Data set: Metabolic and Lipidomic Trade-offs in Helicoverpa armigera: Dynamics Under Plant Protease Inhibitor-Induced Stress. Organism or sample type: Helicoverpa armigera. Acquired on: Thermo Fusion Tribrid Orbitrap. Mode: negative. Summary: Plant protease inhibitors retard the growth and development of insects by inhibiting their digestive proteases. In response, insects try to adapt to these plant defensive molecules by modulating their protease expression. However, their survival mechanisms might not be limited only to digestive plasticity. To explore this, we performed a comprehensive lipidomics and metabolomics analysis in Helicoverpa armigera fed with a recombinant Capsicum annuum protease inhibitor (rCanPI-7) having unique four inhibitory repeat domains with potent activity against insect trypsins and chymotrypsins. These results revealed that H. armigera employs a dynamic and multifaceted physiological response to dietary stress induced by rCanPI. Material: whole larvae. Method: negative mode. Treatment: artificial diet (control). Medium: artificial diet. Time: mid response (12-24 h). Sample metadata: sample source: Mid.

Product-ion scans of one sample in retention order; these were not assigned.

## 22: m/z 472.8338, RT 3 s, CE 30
102.9487 / 18; 146.9385 / 100; 190.9285 / 61

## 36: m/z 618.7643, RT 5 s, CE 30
100.9611 / 5; 102.9485 / 23; 132.0584 / 5; 146.9385 / 100; 166.0267 / 5
190.9283 / 87; 547.9325 / 5; 575.3276 / 7

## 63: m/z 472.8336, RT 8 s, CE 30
102.9487 / 14; 146.9386 / 100; 190.9285 / 65

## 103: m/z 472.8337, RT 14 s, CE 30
102.9485 / 16; 133.8203 / 7; 146.9385 / 100; 148.8117 / 9; 148.8186 / 15
148.8256 / 17; 148.8331 / 40; 148.8406 / 21; 148.8477 / 18; 148.8544 / 9
174.9559 / 7; 189.0542 / 6; 190.9285 / 55; 372.4576 / 6

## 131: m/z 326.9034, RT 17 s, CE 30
102.9487 / 66; 146.9386 / 100; 190.9287 / 6

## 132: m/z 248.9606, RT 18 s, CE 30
92.9200 / 7; 112.9855 / 100; 136.9099 / 8; 213.2072 / 5

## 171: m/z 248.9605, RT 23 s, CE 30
92.9198 / 5; 106.1293 / 4; 112.9855 / 100; 136.9094 / 8; 180.9125 / 5
210.2452 / 4; 246.2499 / 4

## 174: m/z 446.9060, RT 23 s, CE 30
146.9610 / 7; 174.9561 / 100; 242.9437 / 9

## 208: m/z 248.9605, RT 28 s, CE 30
112.9855 / 100; 136.9099 / 5; 180.9124 / 4

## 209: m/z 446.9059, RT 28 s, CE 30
146.9611 / 6; 158.9788 / 4; 174.9561 / 100; 242.9439 / 11

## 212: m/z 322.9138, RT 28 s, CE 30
78.9589 / 10; 102.9568 / 11; 172.0937 / 7; 186.9294 / 75; 186.9389 / 100
306.0667 / 8

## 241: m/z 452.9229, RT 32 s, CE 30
96.9219 / 100; 112.9856 / 99; 121.9385 / 73; 129.1049 / 91; 269.3383 / 80
305.2147 / 82; 375.0438 / 89

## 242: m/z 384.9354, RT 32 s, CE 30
76.9894 / 22; 77.0222 / 22; 126.9047 / 100; 190.0511 / 24; 216.2160 / 23
217.0176 / 26; 228.0909 / 23

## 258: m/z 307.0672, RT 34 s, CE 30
126.9050 / 100; 144.0064 / 13; 307.0676 / 11

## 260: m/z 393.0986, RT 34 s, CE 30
78.9188 / 64; 78.9589 / 100; 96.9695 / 16; 112.9857 / 5; 126.9051 / 29
167.0354 / 6; 168.0385 / 7; 180.0666 / 4; 241.0121 / 23

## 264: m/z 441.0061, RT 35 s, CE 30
126.9046 / 100

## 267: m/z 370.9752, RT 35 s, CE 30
126.9050 / 100

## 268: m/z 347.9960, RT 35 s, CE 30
126.9050 / 100

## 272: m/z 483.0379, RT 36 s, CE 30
126.9050 / 100; 152.9954 / 6; 171.0067 / 9; 391.1903 / 10

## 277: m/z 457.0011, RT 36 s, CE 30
126.9050 / 100

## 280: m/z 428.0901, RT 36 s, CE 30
112.9852 / 100; 113.9888 / 14

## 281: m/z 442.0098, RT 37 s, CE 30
126.9051 / 77; 128.0354 / 100

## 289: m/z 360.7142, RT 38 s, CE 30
126.9049 / 9; 151.0400 / 94; 152.0433 / 100; 360.7149 / 11

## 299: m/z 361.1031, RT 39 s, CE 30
104.0352 / 5; 108.9020 / 4; 112.9856 / 8; 117.0194 / 4; 126.9050 / 13
151.0400 / 100; 152.0434 / 35; 153.0443 / 37; 199.1085 / 5; 203.0827 / 5

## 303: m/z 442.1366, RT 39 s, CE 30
126.9050 / 26; 128.0353 / 100

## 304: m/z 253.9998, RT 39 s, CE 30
93.0346 / 5; 119.0502 / 8; 124.0764 / 4; 163.0401 / 34; 180.0666 / 100

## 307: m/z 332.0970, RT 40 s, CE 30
89.0243 / 4; 112.9855 / 18; 126.9050 / 17; 128.0352 / 4; 130.0873 / 6
147.0450 / 16; 164.0388 / 16; 164.0717 / 100; 169.0399 / 4; 180.0666 / 71
202.0485 / 23; 218.0229 / 9

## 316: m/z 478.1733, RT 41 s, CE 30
147.0451 / 16; 164.0388 / 10; 164.0717 / 100

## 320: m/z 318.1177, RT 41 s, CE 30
112.9855 / 100

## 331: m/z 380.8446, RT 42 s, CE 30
128.9595 / 100; 145.0618 / 22

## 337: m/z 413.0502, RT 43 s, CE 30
145.0617 / 12; 167.0350 / 100; 329.0882 / 8

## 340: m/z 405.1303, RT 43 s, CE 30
89.0243 / 100; 90.0277 / 16; 91.0286 / 25

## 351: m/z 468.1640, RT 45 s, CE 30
154.0621 / 100

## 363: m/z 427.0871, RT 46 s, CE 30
112.9854 / 100

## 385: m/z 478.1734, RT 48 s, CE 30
147.0449 / 20; 154.0619 / 6; 164.0386 / 13; 164.0717 / 100; 166.9230 / 4

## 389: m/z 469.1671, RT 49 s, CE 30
154.0622 / 100; 155.0591 / 6; 155.0655 / 44

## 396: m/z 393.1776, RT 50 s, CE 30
78.9589 / 100; 96.9696 / 35

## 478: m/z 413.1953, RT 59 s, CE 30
171.1023 / 5; 201.1131 / 4; 211.1337 / 6; 229.1443 / 4; 329.2334 / 100

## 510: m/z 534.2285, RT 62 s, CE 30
100.9335 / 100; 158.9754 / 47

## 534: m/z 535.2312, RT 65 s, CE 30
80.9059 / 4; 100.9335 / 100; 101.9336 / 38; 148.8112 / 9; 148.8200 / 12
148.8290 / 17; 148.8394 / 15; 148.8485 / 11; 148.8573 / 7; 155.0995 / 4
158.9755 / 42; 159.9763 / 15; 165.1860 / 4; 436.8866 / 4

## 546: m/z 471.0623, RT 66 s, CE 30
79.0868 / 84; 112.9861 / 100; 124.8931 / 74; 133.0161 / 77; 238.2713 / 68
238.8716 / 79; 260.8055 / 70; 304.3579 / 68; 395.2484 / 80

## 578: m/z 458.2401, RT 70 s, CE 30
108.1190 / 24; 119.9200 / 28; 154.0620 / 100; 176.0442 / 30; 244.0317 / 73
311.0536 / 27; 407.3657 / 26

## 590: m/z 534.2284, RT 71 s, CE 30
100.9335 / 100; 158.9755 / 37; 163.8515 / 5; 165.9092 / 5; 225.9699 / 5
249.1853 / 8; 255.1837 / 6; 296.7890 / 5; 408.0235 / 6

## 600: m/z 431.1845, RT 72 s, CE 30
125.9926 / 6; 173.1394 / 6; 177.0770 / 9; 190.9757 / 6; 193.8614 / 6
255.9868 / 6; 258.8365 / 7; 277.1814 / 19; 285.7858 / 7; 311.2230 / 38
355.1678 / 52; 385.1786 / 26; 395.2437 / 100; 431.1843 / 10

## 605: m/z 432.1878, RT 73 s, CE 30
112.9851 / 32; 379.9767 / 37; 386.1833 / 37; 396.2469 / 100

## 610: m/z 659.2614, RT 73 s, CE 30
78.9587 / 17; 152.9957 / 100; 165.0529 / 12; 171.0064 / 94; 296.1122 / 9
303.3056 / 9; 387.9479 / 11; 402.3094 / 10; 421.7995 / 10; 423.2856 / 22
425.3934 / 11; 431.2202 / 13; 471.4614 / 15; 541.1992 / 11

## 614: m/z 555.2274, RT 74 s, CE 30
80.9576 / 15; 100.9335 / 100; 139.9583 / 17; 148.8093 / 23; 148.8151 / 21
148.8207 / 35; 148.8266 / 27; 148.8326 / 92; 148.8389 / 29; 148.8446 / 34
148.8506 / 27; 158.9753 / 44; 195.7780 / 16; 320.9791 / 15

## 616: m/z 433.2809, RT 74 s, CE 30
98.0974 / 5; 112.9855 / 7; 201.1129 / 7; 211.8213 / 4; 214.1951 / 5
277.1275 / 5; 286.0022 / 4; 297.1526 / 5; 313.2386 / 100; 395.2441 / 16
433.2805 / 7

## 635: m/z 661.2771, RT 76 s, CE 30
78.9589 / 16; 152.9958 / 100; 171.0063 / 68; 241.0119 / 7; 277.2176 / 14
279.2331 / 11; 315.0491 / 10; 433.2365 / 15; 593.2740 / 29

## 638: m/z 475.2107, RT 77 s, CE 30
78.9587 / 8; 86.0783 / 6; 89.0243 / 100; 152.9951 / 14; 158.8121 / 6
167.1353 / 6; 171.0066 / 10; 240.8777 / 6; 401.2306 / 7; 407.1789 / 5
447.3784 / 6; 470.4804 / 6

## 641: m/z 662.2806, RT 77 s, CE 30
78.9589 / 17; 99.8962 / 8; 152.9958 / 100; 153.9992 / 13; 171.0062 / 75
172.0106 / 10; 241.0122 / 12; 278.2209 / 10; 279.2345 / 8; 340.7083 / 7
367.9295 / 7; 434.2381 / 12; 594.2762 / 39; 655.9700 / 7

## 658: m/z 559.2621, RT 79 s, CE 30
145.0614 / 6; 265.1478 / 4; 423.2863 / 100

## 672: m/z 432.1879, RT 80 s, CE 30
118.9241 / 26; 148.0078 / 21; 156.1780 / 30; 312.2311 / 21; 313.2380 / 100
356.1749 / 25; 405.6696 / 22

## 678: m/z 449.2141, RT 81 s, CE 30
112.9855 / 48; 129.0919 / 13; 148.8104 / 6; 148.8164 / 6; 148.8222 / 6
148.8347 / 16; 148.8462 / 7; 148.8521 / 6; 223.0951 / 14; 223.1313 / 7
297.1532 / 14; 313.2386 / 100; 317.2095 / 13; 335.2210 / 50

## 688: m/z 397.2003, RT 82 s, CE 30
83.0247 / 4; 129.0918 / 4; 183.1389 / 13; 201.1133 / 16; 277.2174 / 4
295.2280 / 10; 313.2386 / 100

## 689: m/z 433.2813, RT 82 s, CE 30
86.9803 / 9; 96.9600 / 58; 96.9696 / 45; 113.8428 / 9; 119.0347 / 16
173.0247 / 11; 230.2337 / 10; 297.1535 / 100; 313.2393 / 57

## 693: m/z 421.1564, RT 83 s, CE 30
127.0514 / 68; 135.0053 / 42; 145.0616 / 76; 187.8005 / 53; 194.1237 / 59
353.2447 / 100

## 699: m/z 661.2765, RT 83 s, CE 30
78.9589 / 17; 152.9958 / 100; 171.0064 / 73; 241.0121 / 6; 277.2171 / 10
279.2331 / 11; 315.0490 / 5; 433.2360 / 16; 593.2745 / 21; 661.2764 / 5

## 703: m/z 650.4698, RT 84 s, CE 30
81.9477 / 5; 129.0919 / 17; 223.0954 / 46; 224.0988 / 14; 261.3103 / 5
299.1991 / 5; 300.2030 / 6; 313.2389 / 100; 314.2419 / 83; 317.2102 / 24
317.3947 / 5; 318.2140 / 15; 335.2209 / 50; 336.2239 / 55

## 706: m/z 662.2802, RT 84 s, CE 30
78.9589 / 20; 152.9958 / 100; 153.9993 / 14; 171.0064 / 78; 172.0098 / 9
241.0128 / 7; 278.2208 / 10; 280.2375 / 8; 380.7899 / 7; 407.4389 / 7
433.2364 / 9; 434.2410 / 18; 586.1199 / 7; 594.2796 / 19

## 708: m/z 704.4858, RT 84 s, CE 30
313.2389 / 15; 390.2401 / 100

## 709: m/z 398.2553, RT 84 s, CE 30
80.0195 / 7; 84.0090 / 59; 91.0707 / 8; 120.8616 / 10; 183.1384 / 11
201.1131 / 23; 202.1163 / 20; 296.2316 / 12; 313.2383 / 35; 314.2417 / 100
346.9313 / 10; 348.9037 / 8; 360.7368 / 8; 387.0435 / 9

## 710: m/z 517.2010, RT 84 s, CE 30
112.9855 / 77; 126.9045 / 14; 148.8160 / 15; 148.8234 / 18; 148.8308 / 36
148.8390 / 23; 148.8461 / 18; 223.0956 / 34; 277.2172 / 14; 297.1529 / 22
313.2386 / 100; 317.2102 / 14; 335.2205 / 82; 381.2265 / 16

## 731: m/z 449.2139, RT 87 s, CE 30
112.9855 / 44; 201.1129 / 6; 223.0952 / 44; 252.2045 / 5; 297.1526 / 7
313.2386 / 100; 317.2101 / 18; 335.2205 / 41; 381.2258 / 4

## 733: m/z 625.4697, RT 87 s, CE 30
201.1129 / 7; 311.1680 / 16; 311.2226 / 28; 313.2385 / 100

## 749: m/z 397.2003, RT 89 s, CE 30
201.1132 / 33; 277.2173 / 4; 295.2277 / 8; 313.2385 / 100

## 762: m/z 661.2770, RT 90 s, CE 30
78.9589 / 19; 152.9957 / 100; 171.0063 / 78; 227.0324 / 6; 241.0110 / 4
277.2176 / 8; 279.2332 / 14; 433.2364 / 21; 593.2729 / 13; 661.2762 / 5

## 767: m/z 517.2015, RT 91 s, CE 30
84.0448 / 8; 106.9684 / 8; 112.9856 / 83; 223.0951 / 36; 277.2175 / 27
278.2209 / 27; 313.2387 / 100; 317.2100 / 13; 335.2203 / 67; 381.2253 / 13
466.2417 / 8

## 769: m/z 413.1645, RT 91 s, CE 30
99.9254 / 69; 100.9255 / 33; 100.9335 / 26; 116.9282 / 100; 134.9514 / 27
146.1731 / 21; 188.0684 / 21; 221.0272 / 31; 237.0223 / 54; 246.1911 / 24
274.7209 / 25; 333.1527 / 35

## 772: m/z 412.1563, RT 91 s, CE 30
85.0493 / 8; 99.9257 / 100; 100.9334 / 10; 117.9476 / 9; 236.1824 / 9
276.8831 / 11; 405.4808 / 12; 410.0247 / 12

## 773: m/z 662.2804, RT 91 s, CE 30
78.9588 / 20; 87.8728 / 10; 152.9957 / 97; 153.9988 / 11; 171.0064 / 100
189.8139 / 9; 280.2365 / 15; 408.8846 / 13; 434.2398 / 16; 522.0526 / 11
563.0519 / 12; 631.5428 / 12

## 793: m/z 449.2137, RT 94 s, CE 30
112.9856 / 45; 186.1752 / 7; 201.1132 / 15; 223.0953 / 46; 251.2015 / 11
252.2047 / 42; 264.0463 / 7; 275.7885 / 8; 297.1527 / 15; 298.8507 / 8
313.2387 / 100; 317.2099 / 27; 335.2212 / 34; 436.3383 / 8

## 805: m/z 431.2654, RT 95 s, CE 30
78.9586 / 6; 152.9957 / 100; 248.0384 / 4; 311.1687 / 5

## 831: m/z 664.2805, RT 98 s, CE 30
127.8488 / 6; 135.0860 / 5; 152.9956 / 61; 153.9989 / 6; 241.0114 / 19
279.2325 / 11; 280.2363 / 24; 309.1014 / 6; 315.0485 / 20; 316.0514 / 14
596.2925 / 100; 644.0951 / 5

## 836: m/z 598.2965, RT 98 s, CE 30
152.9956 / 100; 153.9990 / 19; 154.9997 / 33; 241.0117 / 18; 242.0156 / 11
243.0168 / 13; 279.2330 / 29; 280.2358 / 68; 281.2387 / 22; 282.2421 / 19
316.0517 / 11; 317.0529 / 16; 318.0560 / 13; 598.2967 / 90

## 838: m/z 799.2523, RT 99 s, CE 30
136.0735 / 18; 148.8110 / 29; 148.8168 / 26; 148.8227 / 31; 148.8282 / 33
148.8353 / 71; 148.8410 / 28; 148.8468 / 28; 148.8528 / 24; 148.8588 / 20
152.9955 / 21; 179.0561 / 19; 595.2868 / 100; 667.7639 / 17

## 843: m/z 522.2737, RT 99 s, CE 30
152.9957 / 100; 153.9991 / 21; 154.9999 / 29; 171.0062 / 5; 435.2419 / 16

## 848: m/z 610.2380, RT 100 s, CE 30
152.9956 / 25; 262.0096 / 7; 277.2173 / 100; 280.0202 / 5; 455.2181 / 9
474.2628 / 22; 542.2505 / 30

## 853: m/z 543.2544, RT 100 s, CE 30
152.9958 / 22; 277.2173 / 35; 278.2207 / 100; 475.2661 / 7; 543.2540 / 6

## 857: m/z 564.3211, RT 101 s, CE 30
277.2173 / 87; 278.2206 / 89; 279.2235 / 100; 504.2998 / 15

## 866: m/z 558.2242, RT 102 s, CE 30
152.9957 / 21; 214.0481 / 5; 277.2173 / 100; 474.2637 / 5

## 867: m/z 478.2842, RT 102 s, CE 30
78.9589 / 10; 80.9631 / 3; 152.9957 / 17; 153.9988 / 4; 154.9995 / 6
171.0060 / 9; 172.0098 / 5; 173.0103 / 5; 278.2191 / 2; 279.2246 / 7
280.2262 / 4; 281.2274 / 3; 404.2467 / 6; 478.2842 / 100

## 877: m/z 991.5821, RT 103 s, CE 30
277.2173 / 100; 474.2630 / 13

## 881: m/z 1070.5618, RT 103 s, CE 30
152.9956 / 36; 223.0011 / 5; 241.0123 / 17; 279.2332 / 28; 315.0487 / 16
595.2892 / 100; 902.5623 / 4

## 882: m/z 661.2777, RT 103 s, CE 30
78.9586 / 16; 152.9957 / 100; 171.0063 / 91; 173.8103 / 5; 203.8729 / 5
223.8714 / 5; 227.0821 / 7; 233.2412 / 5; 267.8686 / 6; 279.2326 / 15
433.2364 / 23; 601.8219 / 8; 621.4816 / 6; 661.2710 / 8

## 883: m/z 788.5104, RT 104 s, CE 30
277.2173 / 100; 312.1714 / 4; 474.2653 / 12

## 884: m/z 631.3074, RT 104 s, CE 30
112.9855 / 100; 113.9886 / 9; 133.0877 / 5; 146.9798 / 5; 179.8309 / 5
218.0419 / 5; 277.2167 / 13; 278.2205 / 10; 315.2542 / 50; 338.1843 / 7
405.1639 / 7; 463.2049 / 6; 467.9881 / 6

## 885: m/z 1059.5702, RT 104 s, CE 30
110.9713 / 6; 152.9953 / 16; 277.2174 / 100; 394.2760 / 5; 434.9133 / 7
455.2182 / 7; 474.2625 / 38; 542.2504 / 36

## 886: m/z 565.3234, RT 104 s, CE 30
100.9333 / 13; 148.8123 / 6; 148.8224 / 10; 148.8324 / 16; 148.8440 / 10
148.8531 / 5; 158.9754 / 5; 207.8465 / 4; 277.2174 / 55; 278.2205 / 100
279.2238 / 64; 280.2264 / 50; 456.2817 / 4; 505.3015 / 14

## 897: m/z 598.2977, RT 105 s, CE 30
152.9957 / 72; 153.9990 / 22; 154.9997 / 35; 241.0113 / 13; 242.0156 / 18
243.0167 / 29; 279.2334 / 31; 280.2370 / 64; 281.2390 / 22; 282.2430 / 16
315.9134 / 11; 316.0539 / 14; 317.0535 / 15; 598.2971 / 100

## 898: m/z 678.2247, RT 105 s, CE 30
112.9852 / 8; 150.0793 / 5; 152.9955 / 10; 198.1006 / 5; 240.7880 / 6
277.2175 / 100; 455.2182 / 8; 474.2632 / 40; 489.8309 / 5; 542.2487 / 50
629.4734 / 6; 657.8279 / 7
